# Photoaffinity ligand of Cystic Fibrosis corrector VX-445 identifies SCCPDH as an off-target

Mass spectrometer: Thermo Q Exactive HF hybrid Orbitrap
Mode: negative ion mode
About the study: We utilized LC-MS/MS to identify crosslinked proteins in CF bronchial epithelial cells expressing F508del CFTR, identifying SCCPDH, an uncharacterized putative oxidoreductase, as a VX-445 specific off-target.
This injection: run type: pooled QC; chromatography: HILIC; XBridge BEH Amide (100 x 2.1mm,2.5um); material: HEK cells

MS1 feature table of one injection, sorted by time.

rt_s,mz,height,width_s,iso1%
266,299.016,3.3e4,16,-
266,268.902,3.2e4,4,-
266,87.973,2.8e4,7,-
266,401.005,2.6e4,3,-
267,137.873,4.2e4,13,-
267,140.975,3.9e4,8,-
267,142.972,3.3e4,9,-
267,96.970,2.4e5,9,-
267,223.900,4.4e4,16,-
267,188.981,3.6e4,4,-
267,123.901,3.1e4,4,-
267,119.907,2.8e4,5,-
267,195.817,9.0e4,3,-
267,382.684,3.9e4,8,-
267,336.993,3.6e4,4,-
267,308.998,3.0e4,9,-
267,254.990,2.7e4,2,-
267,261.813,2.3e5,13,-
267,166.017,1.3e5,9,-
267,302.710,6.1e4,9,-
267,191.816,5.7e4,10,-
267,455.014,3.2e4,5,-
267,254.826,2.9e4,5,-
268,342.680,1.5e5,11,-
268,162.834,5.0e4,2,-
268,179.842,4.6e4,3,-
268,135.894,4.5e4,4,-
268,156.865,3.4e4,9,-
268,197.802,1.4e5,5,-
268,199.799,5.4e4,4,-
268,168.836,5.2e4,8,-
268,259.823,5.1e4,5,-
268,139.870,3.5e4,14,-
268,449.007,3.2e4,7,-
268,220.845,3.8e4,2,-
268,197.813,1.7e5,7,-
268,199.810,7.9e4,9,-
268,160.846,4.8e4,2,-
268,381.019,3.3e4,2,-
268,211.874,3.3e4,9,-
